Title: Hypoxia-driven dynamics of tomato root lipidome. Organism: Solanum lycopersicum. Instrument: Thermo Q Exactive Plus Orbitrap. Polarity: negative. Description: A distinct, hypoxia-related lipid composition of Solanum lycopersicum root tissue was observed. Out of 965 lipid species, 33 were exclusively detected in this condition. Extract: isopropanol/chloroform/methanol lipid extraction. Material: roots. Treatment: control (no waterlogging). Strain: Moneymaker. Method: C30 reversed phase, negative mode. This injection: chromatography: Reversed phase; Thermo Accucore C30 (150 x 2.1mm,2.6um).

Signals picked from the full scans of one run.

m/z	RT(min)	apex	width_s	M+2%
336.8558	9.28	1.7e5	56	-
115.8792	9.28	1.2e5	17	-
144.9164	9.28	8.3e4	14	-
853.4879	9.31	3.9e5	8	17
112.9455	9.31	1.4e5	30	-
333.8562	9.31	1.1e5	92	-
834.5512	9.31	7.9e4	13	-
301.9041	9.31	6.2e4	34	-
303.8987	9.34	4.6e5	30	-
417.8761	9.34	2.1e5	29	12
200.8512	9.34	1.4e5	29	-
330.8572	9.34	9.5e4	35	-
144.9283	9.34	8.6e4	29	-
594.3782	9.36	2.5e5	11	-
113.0231	9.36	2.2e5	6	-
112.9882	9.36	1.4e5	27	-
653.4641	9.36	8.7e4	16	-
193.9308	9.36	6.6e4	64	-
274.8961	9.39	1.3e5	32	-
818.5550	9.39	8.2e4	21	-
633.4379	9.39	6.8e4	16	-
113.0240	9.42	1.1e5	10	-
112.9461	9.44	1.2e5	16	-
115.8791	9.47	1.1e5	10	-
112.9978	9.47	6.8e4	11	-
197.8560	9.47	6.7e4	32	-
608.3940	9.50	1.2e5	8	-
257.9086	9.50	1.2e5	30	-
669.4587	9.50	8.9e4	18	-
816.5404	9.50	7.9e4	16	-
842.5556	9.52	7.6e4	26	-
332.8268	9.52	7.0e4	30	-
697.4901	9.55	1.4e5	16	-
338.8577	9.55	6.6e4	36	-
117.9178	9.58	5.2e5	10	-
244.8487	9.58	6.7e4	32	-
341.3065	9.58	5.1e4	13	-
607.4222	9.60	2.1e5	11	-
176.9125	9.60	1.6e5	10	-
157.9001	9.60	1.2e5	157	-
139.0026	9.60	9.3e4	387	-
144.9281	9.63	9.1e4	37	-
116.9316	9.63	7.3e4	11	-
100.9246	9.66	4.2e5	14	-
112.9804	9.66	1.3e5	32	-
730.5033	9.68	9.6e4	11	-
517.3904	9.68	8.6e4	13	-
144.9796	9.68	7.7e4	54	-
116.8872	9.68	5.8e4	14	-
112.9977	9.68	5.7e4	16	-
158.9814	9.71	1.3e5	124	-
158.9107	9.71	1.1e5	29	-
765.4725	9.71	9.9e4	10	-
116.9691	9.71	6.3e4	65	-
261.9142	9.74	1.1e5	100	-
407.1689	9.74	7.6e4	62	-
803.1977	9.76	1.2e5	11	49
762.4719	9.76	8.7e4	18	-
113.0230	9.79	2.3e5	45	-
115.9594	9.79	1.4e5	26	-
159.0387	9.79	1.1e5	26	-
797.5175	9.79	7.4e4	14	-
619.4220	9.82	3.6e5	16	11
728.4878	9.82	8.3e4	16	-
683.4745	9.84	2.8e5	16	9
121.0282	9.87	2.9e5	200	-
191.1071	9.87	4.7e4	117	-
796.5141	9.90	1.1e5	18	-
134.9207	9.92	2.5e5	73	-
158.9679	9.92	1.4e5	38	-
115.9159	9.92	1.3e5	24	-
144.8669	9.92	6.4e4	22	-
237.0803	9.92	5.4e4	94	-
115.9153	9.95	1.5e5	37	-
112.9803	9.95	1.4e5	34	-
144.9163	9.95	8.9e4	43	-
228.8536	9.95	5.4e4	13	-
119.9334	9.95	4.8e4	38	-
130.9278	9.98	3.8e5	70	-
116.8861	9.98	7.4e4	62	-
116.9314	9.98	7.3e4	18	-
158.8921	9.98	5.6e4	16	-
213.9184	9.98	4.9e4	13	-
239.0597	9.98	4.9e4	30	-
100.9246	10.00	4.8e5	24	-
199.8504	10.00	4.5e5	11	-
303.8986	10.00	4.0e5	11	-
226.9782	10.00	2.8e5	56	-
417.8762	10.00	1.5e5	10	-
115.8794	10.00	1.4e5	18	-
144.9287	10.00	8.3e4	11	-
116.9318	10.00	7.6e4	13	-
111.0075	10.00	6.3e4	80	-
633.4379	10.03	1.9e5	10	-
711.5060	10.03	5.6e4	15	-
332.8266	10.06	6.7e4	11	-
112.9978	10.06	6.0e4	18	-
583.1368	10.08	6.8e4	24	-
638.4409	10.11	2.4e5	14	-
597.1891	10.11	1.5e5	19	-
